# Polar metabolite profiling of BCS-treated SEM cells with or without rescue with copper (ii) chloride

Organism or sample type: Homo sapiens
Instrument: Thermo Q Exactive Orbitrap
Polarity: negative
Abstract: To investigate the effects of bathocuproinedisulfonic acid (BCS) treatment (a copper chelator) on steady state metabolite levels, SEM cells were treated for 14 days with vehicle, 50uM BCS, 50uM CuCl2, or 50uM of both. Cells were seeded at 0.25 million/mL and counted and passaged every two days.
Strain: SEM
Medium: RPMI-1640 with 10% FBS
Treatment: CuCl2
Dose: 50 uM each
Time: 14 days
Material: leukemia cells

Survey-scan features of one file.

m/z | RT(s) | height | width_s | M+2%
307.031 | 580 | 3.0e5 | 10 | -
190.036 | 580 | 3.0e5 | 28 | -
227.020 | 580 | 2.9e5 | 10 | -
203.056 | 580 | 2.2e5 | 15 | -
681.218 | 580 | 2.1e5 | 6 | -
183.030 | 580 | 2.1e5 | 40 | -
351.094 | 581 | 3.2e5 | 8 | -
842.305 | 581 | 2.1e5 | 6 | -
139.040 | 581 | 1.9e5 | 47 | -
116.035 | 581 | 1.9e5 | 24 | -
122.033 | 581 | 1.3e5 | 37 | -
695.249 | 583 | 3.4e5 | 7 | -
181.014 | 583 | 9.0e5 | 13 | -
137.024 | 583 | 2.7e5 | 40 | -
159.030 | 583 | 2.6e5 | 31 | -
226.049 | 583 | 1.9e5 | 12 | -
144.030 | 583 | 1.7e5 | 9 | -
154.028 | 583 | 1.7e5 | 9 | -
134.046 | 583 | 1.4e5 | 9 | -
139.023 | 583 | 1.3e5 | 24 | -
578.032 | 583 | 1.3e5 | 16 | -
123.902 | 583 | 1.2e5 | 13 | -
176.035 | 583 | 1.1e5 | 6 | -
78.959 | 584 | 1.5e6 | 15 | -
275.041 | 584 | 1.4e6 | 17 | -
122.985 | 584 | 1.3e6 | 13 | -
168.043 | 584 | 1.2e6 | 13 | -
280.036 | 584 | 1.0e6 | 9 | -
152.012 | 584 | 9.6e5 | 15 | -
218.067 | 584 | 2.8e5 | 13 | -
114.020 | 584 | 2.7e5 | 12 | -
228.064 | 584 | 2.5e5 | 13 | -
365.125 | 584 | 2.3e5 | 9 | -
218.035 | 584 | 1.8e5 | 13 | -
534.159 | 584 | 1.7e5 | 7 | -
278.047 | 584 | 1.1e5 | 10 | -
112.040 | 584 | 1.1e5 | 10 | -
130.051 | 586 | 1.4e6 | 10 | -
548.190 | 586 | 5.1e5 | 9 | -
95.962 | 586 | 4.2e5 | 13 | -
